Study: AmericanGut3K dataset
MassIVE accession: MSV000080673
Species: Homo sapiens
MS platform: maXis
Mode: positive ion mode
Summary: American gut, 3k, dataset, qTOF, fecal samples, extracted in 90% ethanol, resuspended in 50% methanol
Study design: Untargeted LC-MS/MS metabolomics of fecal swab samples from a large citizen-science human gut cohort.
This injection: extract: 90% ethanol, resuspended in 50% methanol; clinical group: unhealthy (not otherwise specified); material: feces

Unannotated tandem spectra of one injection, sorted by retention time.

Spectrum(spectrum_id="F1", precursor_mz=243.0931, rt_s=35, ms2=[(225.087,100),(126.012,67),(197.092,28),(86.059,22),(227.059,11),(144.022,11),(226.087,10),(125.006,6),(198.036,5)])

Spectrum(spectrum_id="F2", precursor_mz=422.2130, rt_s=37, ms2=[(204.083,100),(219.137,47),(186.077,46),(420.066,36),(126.054,36),(144.064,33),(173.077,25),(98.063,15),(420.228,14),(84.960,12)])

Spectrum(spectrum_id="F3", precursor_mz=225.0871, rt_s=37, ms2=[(225.083,100),(209.125,30),(197.093,27),(165.053,16),(209.095,16),(125.068,15),(109.098,11),(183.045,11),(169.038,10),(195.041,9)])

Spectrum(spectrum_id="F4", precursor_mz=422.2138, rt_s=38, ms2=[(204.085,100),(219.131,71),(186.075,54),(138.053,50),(126.054,40),(420.071,27),(220.136,23),(205.088,17),(163.028,16),(422.212,13)])

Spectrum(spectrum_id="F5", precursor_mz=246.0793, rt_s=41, ms2=[(126.011,100),(227.058,15),(198.033,11),(144.022,9),(132.064,6),(127.011,5),(88.038,5)])

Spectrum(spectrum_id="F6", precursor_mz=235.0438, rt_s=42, ms2=[(235.048,100),(207.054,82),(152.072,31),(163.028,28),(189.040,24),(225.070,16),(185.971,14),(153.065,11),(100.040,10),(138.011,10)])

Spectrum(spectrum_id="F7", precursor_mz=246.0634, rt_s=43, ms2=[(126.011,100),(227.057,17),(198.033,16),(144.021,12),(127.010,5),(88.039,4),(195.033,4),(125.003,4)])

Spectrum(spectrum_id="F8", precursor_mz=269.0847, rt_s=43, ms2=[(137.046,100),(211.111,14),(138.052,10),(252.139,8),(136.061,7),(235.069,6),(254.016,6),(140.022,5),(125.045,5),(208.028,5)])

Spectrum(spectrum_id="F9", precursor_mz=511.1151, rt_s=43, ms2=[(267.053,100),(269.988,17),(248.029,12),(254.161,12),(323.093,12),(147.989,11),(377.039,11),(201.108,11),(365.388,11),(96.046,10)])

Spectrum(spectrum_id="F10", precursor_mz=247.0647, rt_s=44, ms2=[(127.013,100),(126.010,65),(245.070,41),(128.008,23),(228.060,20),(145.017,17),(199.044,16),(230.135,13),(133.066,13),(229.053,12)])

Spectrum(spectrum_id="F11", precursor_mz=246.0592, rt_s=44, ms2=[(126.011,100),(227.059,17),(198.033,13),(144.022,10),(128.008,7),(125.001,5),(195.032,5)])

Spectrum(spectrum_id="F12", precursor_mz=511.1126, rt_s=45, ms2=[(267.053,100),(268.057,23),(147.992,18),(398.122,15),(306.170,13),(141.100,12),(260.058,11),(307.001,9),(485.113,9),(313.088,9)])

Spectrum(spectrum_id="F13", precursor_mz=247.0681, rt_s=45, ms2=[(126.010,100),(127.012,77),(128.008,46),(247.067,34),(227.064,25),(146.016,25),(199.033,20),(229.060,18),(245.066,17),(125.002,17)])

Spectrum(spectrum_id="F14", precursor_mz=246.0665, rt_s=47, ms2=[(126.011,100),(227.058,14),(198.032,11),(144.023,9),(195.033,4),(128.005,4)])

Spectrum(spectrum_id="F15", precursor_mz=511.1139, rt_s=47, ms2=[(267.049,100),(269.055,26),(268.057,19),(147.990,15),(204.085,14),(290.024,13),(237.038,12),(208.048,11),(265.951,9),(509.180,9)])

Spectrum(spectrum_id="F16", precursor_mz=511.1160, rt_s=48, ms2=[(267.051,100),(268.052,22),(269.046,13),(147.994,8),(204.095,8),(401.020,7),(255.165,6),(271.172,6),(258.053,6),(384.091,6)])

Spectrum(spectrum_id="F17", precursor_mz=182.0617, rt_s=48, ms2=[(159.971,100),(141.958,83),(97.967,71),(165.053,50),(113.963,45),(139.964,43),(166.041,23),(131.970,23),(129.973,21),(112.048,19)])

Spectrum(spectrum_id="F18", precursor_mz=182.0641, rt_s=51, ms2=[(182.066,100),(159.967,55),(141.961,23),(97.968,18),(167.042,10),(126.073,8),(150.055,8),(91.034,7),(124.045,7),(83.053,7)])

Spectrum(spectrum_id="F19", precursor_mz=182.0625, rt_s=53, ms2=[(159.970,100),(113.963,77),(141.958,73),(167.042,63),(140.019,45),(165.056,42),(97.971,30),(165.041,30),(118.952,28),(111.966,18)])

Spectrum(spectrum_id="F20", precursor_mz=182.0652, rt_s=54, ms2=[(182.064,100),(159.970,45),(141.961,31),(97.968,18),(95.087,9),(111.041,9),(135.952,9),(131.971,8),(137.046,8),(168.079,8)])

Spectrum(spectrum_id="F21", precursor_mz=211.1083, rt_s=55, ms2=[(211.106,100),(98.057,15),(125.986,11),(164.039,10),(114.052,9),(137.022,9),(172.015,8),(183.928,8),(195.121,8),(154.160,7)])

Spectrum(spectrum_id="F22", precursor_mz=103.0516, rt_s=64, ms2=[(103.054,100),(99.020,12),(88.023,11),(84.941,7)])

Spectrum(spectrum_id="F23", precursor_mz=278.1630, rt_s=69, ms2=[(260.150,100),(214.145,38),(232.154,17),(145.069,16),(278.167,14),(242.135,8),(130.059,8),(217.888,8),(135.046,8),(94.959,8)])

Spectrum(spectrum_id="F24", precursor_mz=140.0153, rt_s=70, ms2=[(140.016,100),(95.973,13),(96.045,12),(131.975,5),(114.085,5)])

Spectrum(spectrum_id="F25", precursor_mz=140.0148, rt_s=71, ms2=[(140.014,100),(116.005,15),(95.972,13),(82.995,10),(96.971,7),(98.953,6),(91.036,6)])

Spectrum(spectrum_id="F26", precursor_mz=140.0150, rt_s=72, ms2=[(140.014,100),(80.947,8),(96.046,8),(131.972,8),(116.968,6),(111.963,6),(79.052,5)])

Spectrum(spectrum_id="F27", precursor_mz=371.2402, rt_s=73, ms2=[(254.160,100),(118.085,49),(371.237,35),(293.059,15),(195.110,13),(255.164,10),(147.119,8),(194.132,8),(269.981,8),(348.988,8)])

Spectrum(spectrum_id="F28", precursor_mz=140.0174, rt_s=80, ms2=[(140.014,100),(96.044,39),(124.977,9),(78.942,8),(113.988,8),(97.916,7),(117.964,6),(116.967,5)])

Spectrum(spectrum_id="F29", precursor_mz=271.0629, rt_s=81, ms2=[(140.015,100),(182.026,47),(208.042,28),(166.032,12),(225.067,11),(254.046,10),(141.017,8),(183.030,6)])

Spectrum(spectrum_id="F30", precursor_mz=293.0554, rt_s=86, ms2=[(293.057,100),(248.037,21),(140.011,11),(205.039,9),(261.911,9),(204.806,9),(214.933,9),(161.115,8),(178.013,8),(283.079,8)])

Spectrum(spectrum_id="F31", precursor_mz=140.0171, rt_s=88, ms2=[(140.015,100),(116.966,12),(126.971,8),(111.968,7),(112.021,6),(96.046,5)])

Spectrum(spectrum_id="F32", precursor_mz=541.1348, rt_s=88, ms2=[(271.072,100),(208.041,48),(140.015,33),(182.027,25),(225.067,12),(272.077,12),(171.076,9),(318.073,8),(227.076,7),(376.085,7)])

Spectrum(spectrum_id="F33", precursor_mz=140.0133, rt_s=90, ms2=[(140.015,100),(96.044,14),(78.031,7),(138.047,7),(79.018,5),(112.019,4),(97.048,4)])

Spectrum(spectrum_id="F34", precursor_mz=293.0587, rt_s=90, ms2=[(293.056,100),(248.033,43),(204.012,14),(129.109,12),(232.915,12),(208.007,11),(163.152,10),(150.073,9),(265.995,9),(261.145,8)])

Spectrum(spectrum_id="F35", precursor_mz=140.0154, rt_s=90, ms2=[(140.016,100),(85.007,7),(112.019,7),(96.044,6),(97.967,5)])

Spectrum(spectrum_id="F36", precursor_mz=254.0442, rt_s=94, ms2=[(195.112,100),(140.015,14),(167.115,11),(196.114,10),(125.069,9),(182.029,7),(209.140,4)])

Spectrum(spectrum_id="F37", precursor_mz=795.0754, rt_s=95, ms2=[(644.018,100),(645.008,25),(271.074,18),(772.455,12),(643.959,11),(557.509,9),(609.090,9),(773.057,9),(603.056,7),(273.071,7)])

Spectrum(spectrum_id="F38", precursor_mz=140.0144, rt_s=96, ms2=[(140.015,100),(96.044,18),(112.021,8),(97.049,7),(116.974,4),(95.966,4),(79.020,3),(81.070,3),(126.961,3)])

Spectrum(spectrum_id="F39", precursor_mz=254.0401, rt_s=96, ms2=[(195.112,100),(140.014,25),(167.119,24),(196.113,18),(125.070,17),(194.128,12),(141.020,9),(166.131,7),(153.066,6),(169.129,6)])

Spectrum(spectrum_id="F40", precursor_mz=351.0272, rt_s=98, ms2=[(140.016,100),(271.073,75),(182.026,64),(208.043,21),(254.052,14),(166.032,11),(272.075,11),(225.066,9),(273.066,8),(183.029,7)])

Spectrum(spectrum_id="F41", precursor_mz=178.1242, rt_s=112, ms2=[(178.122,100),(119.048,12),(91.056,8),(100.967,4)])

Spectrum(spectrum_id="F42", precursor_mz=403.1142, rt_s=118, ms2=[(349.084,100),(140.017,39),(182.026,23),(385.108,18),(350.092,14),(184.043,8),(208.041,7),(271.073,6),(122.059,6),(351.080,5)])

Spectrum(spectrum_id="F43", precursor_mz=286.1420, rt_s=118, ms2=[(286.142,100),(229.088,11),(225.091,9),(240.080,9),(185.059,9),(241.088,8),(217.109,8),(179.080,7),(171.081,7),(173.086,7)])

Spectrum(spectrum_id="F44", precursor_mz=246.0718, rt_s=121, ms2=[(126.011,100),(88.039,14),(127.010,11),(227.062,10),(246.073,9),(201.120,8),(152.075,5),(124.075,4),(86.097,4),(102.038,4)])

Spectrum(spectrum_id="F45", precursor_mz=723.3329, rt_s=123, ms2=[(723.328,100),(553.257,29),(287.137,14),(438.202,14),(554.261,13),(286.141,13),(171.074,12),(160.047,11),(721.301,8),(189.095,7)])

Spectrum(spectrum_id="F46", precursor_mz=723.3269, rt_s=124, ms2=[(723.331,100),(553.264,48),(171.078,29),(286.145,22),(189.085,18),(155.082,17),(554.262,13),(439.203,12),(438.201,12),(183.074,10)])

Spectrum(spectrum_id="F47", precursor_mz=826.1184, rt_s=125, ms2=[(622.029,100),(205.097,38),(188.069,27),(623.030,21),(540.007,9),(146.060,6),(331.956,5),(393.976,5)])

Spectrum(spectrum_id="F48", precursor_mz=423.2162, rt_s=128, ms2=[(126.127,100),(359.217,96),(423.215,58),(360.216,15),(127.129,7),(155.078,7)])

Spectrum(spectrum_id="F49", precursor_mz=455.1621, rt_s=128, ms2=[(140.106,100),(391.164,60),(455.159,40),(393.162,20),(392.162,11),(122.094,7),(141.108,5),(303.147,4),(381.106,4)])

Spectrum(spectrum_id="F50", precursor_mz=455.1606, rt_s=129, ms2=[(140.106,100),(391.163,70),(455.159,22),(122.095,21),(393.161,17),(141.108,13),(392.163,12),(391.117,5),(190.093,5),(123.101,5)])

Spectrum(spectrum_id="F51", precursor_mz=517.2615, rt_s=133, ms2=[(384.187,100),(402.194,64),(517.261,53),(303.127,51),(285.118,39),(202.081,34),(116.069,27),(403.207,25),(203.077,22),(241.129,22)])

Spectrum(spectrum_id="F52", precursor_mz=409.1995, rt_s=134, ms2=[(345.199,100),(409.199,52),(112.111,45),(346.201,13),(206.108,8),(198.078,8),(407.215,7),(234.095,6),(188.092,6),(216.084,6)])

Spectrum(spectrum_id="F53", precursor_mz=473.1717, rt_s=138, ms2=[(473.171,100),(142.122,98),(393.175,18),(140.106,13),(409.170,12),(158.117,10),(391.169,9),(455.170,8),(124.113,7),(395.175,7)])

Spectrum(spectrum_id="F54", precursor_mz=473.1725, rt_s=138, ms2=[(473.169,100),(142.122,87),(393.178,20),(409.176,17),(158.117,16),(143.126,9),(391.164,9),(471.163,9),(140.109,8),(395.178,6)])

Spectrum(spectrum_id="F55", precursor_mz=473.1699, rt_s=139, ms2=[(473.171,100),(142.122,98),(393.177,24),(471.163,18),(391.163,15),(143.124,14),(140.106,14),(409.176,12),(158.116,12),(138.088,9)])

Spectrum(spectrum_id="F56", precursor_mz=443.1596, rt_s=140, ms2=[(379.164,100),(128.106,63),(443.159,43),(381.162,22),(213.122,18),(380.164,12),(129.107,6),(214.123,5),(126.126,4),(155.080,4)])

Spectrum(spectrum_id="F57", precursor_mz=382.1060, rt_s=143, ms2=[(382.106,100),(340.095,42),(140.015,21),(208.041,20),(166.032,20),(364.098,13),(229.064,10),(271.074,6),(182.026,5),(199.070,5)])

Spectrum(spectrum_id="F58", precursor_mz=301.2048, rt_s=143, ms2=[(283.174,100),(133.085,30),(89.059,27),(177.112,13),(284.178,13)])

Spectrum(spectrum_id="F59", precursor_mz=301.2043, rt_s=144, ms2=[(283.174,100),(89.059,27),(133.085,27),(284.178,12),(177.111,10)])

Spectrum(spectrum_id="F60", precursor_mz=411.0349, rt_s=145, ms2=[(331.076,100),(171.987,76),(213.997,58),(332.085,14),(160.044,12),(285.068,12),(270.056,12),(140.015,9),(215.000,8),(411.030,8)])

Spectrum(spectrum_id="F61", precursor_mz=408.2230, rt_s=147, ms2=[(126.127,100),(408.222,34),(127.131,12),(359.217,7),(171.988,5)])

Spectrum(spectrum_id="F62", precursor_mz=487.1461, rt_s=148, ms2=[(421.140,100),(423.148,48),(405.140,31),(170.115,30),(154.085,26),(136.074,19),(110.056,17),(403.125,17),(422.146,17),(424.166,17)])

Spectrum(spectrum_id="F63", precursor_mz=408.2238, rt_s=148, ms2=[(126.127,100),(408.223,30),(127.131,12),(359.218,11)])

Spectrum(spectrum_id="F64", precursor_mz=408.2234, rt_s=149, ms2=[(126.127,100),(408.225,25),(127.130,11),(359.217,7)])

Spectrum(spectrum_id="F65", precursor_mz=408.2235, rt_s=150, ms2=[(126.127,100),(408.223,23),(127.130,11),(359.215,6)])

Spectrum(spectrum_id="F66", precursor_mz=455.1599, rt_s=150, ms2=[(142.122,100),(393.177,63),(391.164,12),(140.107,11),(394.181,10),(124.111,7),(143.124,6),(455.162,6)])

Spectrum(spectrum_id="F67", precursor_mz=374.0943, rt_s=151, ms2=[(374.093,100),(201.044,88),(327.059,36),(126.011,30),(140.105,29),(112.113,28),(130.068,20),(128.052,15),(171.060,14),(283.064,11)])

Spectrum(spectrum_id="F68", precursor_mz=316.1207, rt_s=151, ms2=[(316.122,100),(116.069,18),(85.028,15),(127.015,15),(314.176,13),(126.010,11),(243.055,10),(115.080,10),(126.992,10),(102.090,9)])

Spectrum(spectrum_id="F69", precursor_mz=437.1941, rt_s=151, ms2=[(373.195,100),(140.106,58),(355.186,20),(374.199,11),(355.063,7),(141.108,5),(337.165,5),(216.084,4),(247.114,4),(293.100,4)])

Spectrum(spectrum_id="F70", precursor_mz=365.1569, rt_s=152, ms2=[(365.156,100),(363.163,13),(182.081,4),(163.078,4),(109.103,3),(357.083,3),(294.105,3),(156.131,3),(319.090,3),(243.157,3)])

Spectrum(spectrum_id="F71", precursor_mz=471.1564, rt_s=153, ms2=[(407.158,100),(389.148,53),(138.091,45),(409.156,28),(142.121,24),(408.160,22),(471.158,20),(391.146,12),(390.149,10),(183.111,8)])

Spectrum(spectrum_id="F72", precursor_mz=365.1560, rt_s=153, ms2=[(363.163,100),(365.157,59),(305.155,12)])

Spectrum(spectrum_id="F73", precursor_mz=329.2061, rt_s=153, ms2=[(133.085,100),(89.059,89),(327.200,85),(177.111,39),(134.087,8),(221.139,8),(283.177,7),(239.148,7),(90.063,5),(329.204,5)])

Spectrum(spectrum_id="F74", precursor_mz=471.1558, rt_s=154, ms2=[(407.157,100),(138.090,42),(389.146,31),(409.155,24),(408.160,21),(471.158,16),(156.101,9),(371.135,8),(391.147,8),(390.151,7)])

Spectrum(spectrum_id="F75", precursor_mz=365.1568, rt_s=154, ms2=[(363.162,100),(365.160,12),(305.156,12)])

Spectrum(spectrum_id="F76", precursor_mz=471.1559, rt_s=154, ms2=[(407.157,100),(138.091,42),(389.147,33),(409.155,28),(408.160,18),(471.155,15),(142.122,12),(391.144,9),(156.101,9),(390.151,7)])

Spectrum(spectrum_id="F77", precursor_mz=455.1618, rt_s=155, ms2=[(142.122,100),(140.106,84),(391.162,82),(393.177,80),(455.161,46),(392.167,15),(122.096,14),(141.109,12),(394.182,10),(124.111,9)])

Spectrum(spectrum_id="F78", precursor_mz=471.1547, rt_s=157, ms2=[(407.157,100),(138.090,59),(389.145,31),(409.155,28),(405.141,27),(154.085,19),(408.160,17),(471.155,16),(156.101,15),(391.142,14)])

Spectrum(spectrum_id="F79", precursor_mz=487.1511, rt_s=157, ms2=[(487.150,100),(138.091,88),(407.158,51),(389.147,50),(409.154,18),(469.144,14),(156.104,13),(408.162,10),(471.135,10),(371.136,9)])

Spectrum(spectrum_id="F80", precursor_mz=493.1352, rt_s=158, ms2=[(493.137,100),(491.122,58),(303.128,22),(177.074,20),(263.142,15),(305.145,15),(457.164,14),(179.088,12),(120.043,11),(261.120,10)])

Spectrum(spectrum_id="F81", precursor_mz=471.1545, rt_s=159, ms2=[(407.155,100),(138.091,46),(405.141,35),(389.147,32),(409.154,31),(156.101,28),(154.086,25),(471.159,23),(408.160,15),(391.150,12)])

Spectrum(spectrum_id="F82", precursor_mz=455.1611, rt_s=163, ms2=[(455.161,100),(140.106,23),(124.111,20),(303.147,17),(185.128,16),(391.164,15),(225.159,15),(375.167,14),(347.174,7),(392.169,7)])

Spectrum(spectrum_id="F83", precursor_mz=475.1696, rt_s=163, ms2=[(409.174,100),(158.117,67),(391.163,43),(140.106,43),(411.171,42),(410.176,24),(473.172,17),(393.160,15),(122.096,8),(475.170,8)])

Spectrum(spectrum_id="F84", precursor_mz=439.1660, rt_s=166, ms2=[(437.235,100),(375.168,47),(142.122,22),(377.164,13),(439.166,10),(376.171,7),(112.111,5)])

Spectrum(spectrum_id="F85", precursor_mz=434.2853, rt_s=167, ms2=[(415.254,100),(133.085,38),(89.059,35),(432.280,33),(177.111,22),(416.256,22),(221.137,7),(417.259,5)])

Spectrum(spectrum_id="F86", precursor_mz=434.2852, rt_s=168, ms2=[(415.254,100),(89.059,38),(133.085,36),(432.280,30),(416.256,21),(177.111,20),(221.137,6),(417.260,5)])

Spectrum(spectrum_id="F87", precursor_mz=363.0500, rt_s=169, ms2=[(245.970,100),(363.050,89),(140.015,83),(184.043,36),(182.026,32),(171.986,30),(203.961,22),(142.030,16),(302.033,15),(317.036,15)])

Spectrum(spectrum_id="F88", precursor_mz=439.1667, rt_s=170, ms2=[(437.236,100),(375.167,43),(124.112,33),(439.166,30),(377.164,11),(376.170,8),(142.122,6),(209.163,6),(125.115,4)])

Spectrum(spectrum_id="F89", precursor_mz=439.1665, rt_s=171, ms2=[(437.236,100),(124.111,97),(375.168,96),(439.166,83),(377.165,28),(376.172,24),(209.164,19),(125.116,13),(287.150,10),(169.133,9)])

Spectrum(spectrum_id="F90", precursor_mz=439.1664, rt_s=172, ms2=[(439.166,100),(375.167,100),(124.111,53),(437.236,51),(376.171,25),(377.164,25),(209.164,15),(125.117,10),(169.133,10),(287.152,9)])

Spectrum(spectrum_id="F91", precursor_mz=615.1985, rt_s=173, ms2=[(551.200,100),(615.198,74),(124.111,55),(553.199,29),(552.203,26),(300.144,18),(282.131,11),(554.202,6),(375.168,4)])

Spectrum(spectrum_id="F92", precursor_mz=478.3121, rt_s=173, ms2=[(459.280,100),(133.085,52),(476.306,51),(89.059,49),(177.111,27),(460.283,24),(221.137,7),(461.286,6)])

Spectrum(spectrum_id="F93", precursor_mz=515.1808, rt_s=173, ms2=[(200.128,100),(451.185,85),(499.275,30),(375.167,26),(515.181,24),(124.111,22),(453.186,18),(452.183,11),(201.132,11),(513.195,10)])

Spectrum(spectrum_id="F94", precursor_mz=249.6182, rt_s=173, ms2=[(205.090,100),(227.103,71),(161.065,49),(163.025,44),(207.054,39),(189.044,36),(233.070,27),(145.019,26),(126.044,25),(181.038,21)])

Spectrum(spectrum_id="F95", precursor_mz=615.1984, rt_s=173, ms2=[(551.200,100),(615.198,80),(124.111,51),(553.198,36),(552.202,27),(300.145,19),(282.133,9),(375.166,6),(554.201,6),(125.114,5)])

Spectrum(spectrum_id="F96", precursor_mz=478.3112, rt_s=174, ms2=[(459.279,100),(476.306,58),(133.085,49),(89.059,46),(177.111,25),(460.284,25),(221.137,8),(461.284,6),(265.164,5)])

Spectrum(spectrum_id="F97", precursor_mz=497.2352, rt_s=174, ms2=[(495.242,100),(497.236,29),(437.236,11)])

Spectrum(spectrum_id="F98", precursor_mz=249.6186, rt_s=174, ms2=[(227.104,100),(183.076,38),(207.054,35),(205.090,33),(233.069,30),(161.069,25),(189.039,19),(163.027,18),(139.051,17),(196.086,16)])

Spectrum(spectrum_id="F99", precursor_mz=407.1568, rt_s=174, ms2=[(407.154,100),(389.149,58),(138.090,53),(156.104,27),(140.105,17),(392.091,14),(379.164,13),(128.106,13),(160.040,12),(391.146,10)])

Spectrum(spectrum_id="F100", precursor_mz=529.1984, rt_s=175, ms2=[(465.200,100),(375.165,99),(214.145,93),(124.111,53),(467.197,43),(529.204,41),(377.162,28),(466.203,26),(324.133,20),(376.177,15)])
